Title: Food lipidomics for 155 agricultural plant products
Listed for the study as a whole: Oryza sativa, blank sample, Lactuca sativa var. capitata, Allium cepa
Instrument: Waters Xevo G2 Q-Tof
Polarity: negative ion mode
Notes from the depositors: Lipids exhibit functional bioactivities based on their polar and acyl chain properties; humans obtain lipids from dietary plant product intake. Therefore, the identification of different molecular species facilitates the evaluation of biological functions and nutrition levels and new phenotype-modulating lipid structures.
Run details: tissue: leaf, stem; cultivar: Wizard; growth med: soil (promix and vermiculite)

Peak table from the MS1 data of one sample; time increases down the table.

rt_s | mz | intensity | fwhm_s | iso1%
596 | 123.052 | 2.4e2 | 1 | -
596 | 322.724 | 2.3e2 | 1 | -
596 | 121.033 | 1.9e2 | 1 | -
596 | 753.413 | 1.8e2 | 2 | -
597 | 697.484 | 2.2e2 | 1 | -
597 | 123.058 | 2.3e2 | 2 | -
597 | 148.054 | 2.2e2 | 2 | -
598 | 144.883 | 3.5e2 | 3 | -
598 | 106.042 | 2.6e2 | 2 | -
599 | 691.440 | 2.3e2 | 3 | -
599 | 937.536 | 3.2e2 | 4 | -
599 | 142.884 | 1.9e2 | 2 | -
600 | 322.721 | 3.5e2 | 2 | -
600 | 697.468 | 2.0e2 | 2 | -
600 | 753.418 | 1.7e2 | 2 | -
600 | 182.841 | 1.9e2 | 2 | -
600 | 320.719 | 2.7e2 | 1 | -
601 | 124.052 | 1.6e2 | 1 | -
601 | 691.428 | 2.4e2 | 2 | -
602 | 694.455 | 3.9e2 | 4 | -
602 | 142.881 | 3.4e2 | 1 | -
602 | 216.912 | 3.2e2 | 2 | -
602 | 121.038 | 2.4e2 | 1 | -
602 | 134.035 | 2.0e2 | 2 | -
602 | 938.533 | 2.3e2 | 3 | -
602 | 758.467 | 1.7e2 | 3 | -
602 | 142.884 | 4.5e2 | 1 | -
602 | 144.880 | 2.8e2 | 2 | -
602 | 320.720 | 2.2e2 | 2 | -
602 | 199.805 | 1.8e2 | 2 | -
603 | 324.716 | 3.1e2 | 3 | -
603 | 322.714 | 2.8e2 | 3 | -
603 | 951.504 | 2.1e2 | 2 | -
603 | 953.520 | 1.9e2 | 2 | -
604 | 144.882 | 2.9e2 | 2 | -
604 | 769.420 | 1.6e2 | 2 | -
604 | 669.453 | 6.0e2 | 5 | -
604 | 778.419 | 1.8e2 | 2 | -
604 | 134.038 | 3.4e2 | 1 | -
604 | 146.960 | 3.0e2 | 3 | -
605 | 181.938 | 1.7e2 | 2 | -
605 | 756.452 | 1.9e2 | 1 | -
605 | 815.379 | 1.9e2 | 1 | -
605 | 197.802 | 1.6e2 | 1 | -
606 | 113.038 | 1.6e2 | 1 | -
606 | 231.930 | 1.6e2 | 2 | -
606 | 107.024 | 2.2e2 | 2 | -
606 | 320.720 | 2.8e2 | 1 | -
607 | 937.525 | 5.6e2 | 2 | -
607 | 673.464 | 4.8e2 | 2 | -
607 | 951.525 | 2.0e2 | 2 | -
607 | 691.429 | 2.6e2 | 2 | -
607 | 110.035 | 1.7e2 | 3 | -
608 | 148.050 | 4.1e2 | 2 | -
608 | 673.481 | 3.7e2 | 3 | -
608 | 938.551 | 3.5e2 | 3 | -
608 | 322.713 | 3.3e2 | 2 | -
608 | 125.034 | 2.3e2 | 2 | -
608 | 146.882 | 2.3e2 | 2 | -
609 | 739.442 | 1.6e2 | 1 | -
609 | 697.462 | 2.5e2 | 2 | -
610 | 939.523 | 1.9e2 | 2 | -
610 | 119.947 | 1.6e2 | 2 | -
610 | 182.838 | 1.9e2 | 1 | -
610 | 672.470 | 6.8e2 | 13 | -
610 | 322.714 | 4.1e2 | 1 | -
610 | 123.055 | 3.3e2 | 3 | -
610 | 758.458 | 2.1e2 | 2 | -
610 | 106.041 | 2.0e2 | 1 | -
611 | 696.469 | 6.2e2 | 7 | -
611 | 780.436 | 5.4e2 | 1 | -
611 | 697.479 | 4.8e2 | 3 | -
611 | 791.404 | 3.2e2 | 3 | -
611 | 142.884 | 3.2e2 | 1 | -
611 | 112.997 | 1.6e2 | 1 | -
612 | 754.433 | 1.9e2 | 1 | -
612 | 195.809 | 1.9e2 | 3 | -
613 | 756.441 | 2.8e2 | 2 | -
613 | 791.431 | 1.9e2 | 1 | -
614 | 197.805 | 3.6e2 | 2 | -
614 | 692.431 | 3.1e2 | 1 | -
614 | 739.446 | 2.7e2 | 1 | -
614 | 673.473 | 2.3e2 | 2 | -
614 | 221.842 | 1.8e2 | 2 | -
614 | 758.456 | 2.7e2 | 2 | -
615 | 751.401 | 2.1e2 | 1 | -
615 | 181.940 | 2.1e2 | 2 | -
615 | 144.882 | 3.4e2 | 2 | -
615 | 182.836 | 2.2e2 | 2 | -
616 | 669.451 | 5.2e2 | 3 | -
616 | 939.537 | 2.8e2 | 2 | -
616 | 123.059 | 2.2e2 | 2 | -
616 | 734.452 | 1.7e2 | 4 | -
616 | 673.477 | 3.5e2 | 2 | -
616 | 318.719 | 2.0e2 | 2 | -
616 | 951.536 | 1.7e2 | 1 | -
616 | 694.464 | 4.1e2 | 1 | -
616 | 106.041 | 2.5e2 | 3 | -
616 | 171.019 | 1.9e2 | 1 | -
617 | 134.037 | 3.1e2 | 2 | -
